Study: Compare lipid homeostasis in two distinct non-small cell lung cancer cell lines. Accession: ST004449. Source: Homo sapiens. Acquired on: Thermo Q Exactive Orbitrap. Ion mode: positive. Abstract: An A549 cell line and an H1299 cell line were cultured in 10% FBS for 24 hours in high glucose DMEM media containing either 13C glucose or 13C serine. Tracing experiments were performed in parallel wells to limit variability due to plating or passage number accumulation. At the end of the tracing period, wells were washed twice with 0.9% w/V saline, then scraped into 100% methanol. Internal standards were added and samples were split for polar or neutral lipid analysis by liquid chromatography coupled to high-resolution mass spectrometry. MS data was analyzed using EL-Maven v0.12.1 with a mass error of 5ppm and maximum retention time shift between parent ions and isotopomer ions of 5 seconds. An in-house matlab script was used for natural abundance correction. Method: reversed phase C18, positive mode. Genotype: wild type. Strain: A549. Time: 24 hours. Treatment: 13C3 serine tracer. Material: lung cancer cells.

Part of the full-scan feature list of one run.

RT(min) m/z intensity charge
14.14 822.6345 4.2e5 1
14.14 873.7616 3.4e5 -
14.16 997.7958 7.3e5 1
14.16 602.4883 6.2e5 1
14.16 626.5715 6.1e5 1
14.16 661.5318 5.8e5 1
14.16 591.5338 4.3e5 -
14.16 832.6209 3.2e5 1
14.16 1269.1300 2.3e5 -
14.16 944.7088 2.2e5 -
14.17 772.2725 4.7e5 -
14.17 1013.5579 4.1e5 1
14.17 807.6077 2.5e5 -
14.17 1056.9630 2.0e5 1
14.19 856.6748 1.4e6 1
14.19 862.7023 1.1e6 -
14.19 955.6010 8.5e5 1
14.19 860.6974 6.8e5 1
14.19 897.1428 6.4e5 -
14.19 878.6614 6.1e5 -
14.19 773.2732 4.8e5 1
14.19 831.7179 2.9e5 -
14.19 847.7168 2.5e5 -
14.19 854.6962 2.1e5 -
14.19 333.3341 2.1e5 -
14.19 753.6796 2.1e5 -
14.20 953.5971 6.7e5 1
14.20 706.6310 2.3e5 -
14.20 329.0047 2.1e5 -
14.20 237.0789 2.0e5 -
14.21 853.6536 2.1e6 1
14.21 947.9104 1.8e6 1
14.21 922.6560 1.5e6 -
14.21 894.6935 1.5e6 1
14.21 839.1855 1.2e6 1
14.21 838.1816 9.7e5 -
14.21 916.6771 6.6e5 1
14.21 427.8278 5.9e5 2
14.21 866.6595 5.4e5 2
14.21 1001.6888 5.3e5 1
14.21 1179.7972 4.7e5 1
14.21 859.6632 4.5e5 -
14.21 982.6205 4.4e5 -
14.21 1245.5256 4.2e5 2
14.21 874.7483 4.1e5 1
14.21 861.6640 3.5e5 -
14.21 910.6534 3.3e5 2
14.21 1652.3739 3.3e5 1
14.21 1275.0104 3.3e5 2
14.21 869.1657 2.9e5 -
14.21 913.6674 2.8e5 -
14.21 896.1409 2.7e5 -
14.21 592.5369 2.7e5 -
14.21 980.6159 2.3e5 -
14.21 836.7680 2.1e5 -
14.21 665.5947 1.9e5 -
14.23 898.6464 2.8e6 1
14.23 924.6643 1.3e6 1
14.23 784.6207 1.2e6 1
14.23 684.6487 5.1e5 -
14.23 806.6043 4.9e5 -
14.23 925.6208 3.6e5 1
14.23 977.6424 3.4e5 1
14.23 909.6514 3.1e5 2
14.23 915.6717 2.8e5 -
14.23 937.6541 2.7e5 -
14.23 758.5687 2.7e5 -
14.23 936.6531 2.6e5 -
14.23 1304.9934 2.2e5 2
14.23 969.6121 2.0e5 -
14.24 427.3260 5.5e5 -
14.24 1003.7540 2.3e5 -
14.24 762.5272 2.0e5 -
14.26 1026.9283 1.1e6 1
14.26 1040.9689 1.0e6 1
14.26 824.6492 8.4e5 1
14.26 852.6845 6.9e5 -
14.26 826.7017 6.3e5 -
14.26 826.6660 5.2e5 1
14.26 834.6362 4.0e5 -
14.26 879.6658 3.1e5 -
14.26 880.6709 3.1e5 1
14.26 1015.5593 2.9e5 -
14.26 684.6115 2.5e5 -
14.26 1011.5566 2.2e5 -
14.27 923.6603 1.2e6 -
14.27 830.6026 6.2e5 1
14.27 634.6118 4.6e5 -
14.27 636.6188 4.6e5 -
14.27 877.6590 4.0e5 -
14.27 676.6118 3.9e5 -
14.27 668.6229 3.4e5 -
14.27 637.6235 3.2e5 -
14.27 981.6190 2.6e5 -
14.27 983.6229 2.2e5 -
14.27 662.6439 2.1e5 -
14.29 808.6211 1.5e6 1
14.29 824.6955 6.5e5 -
14.29 719.5566 2.5e5 -
14.29 865.7960 2.3e5 -
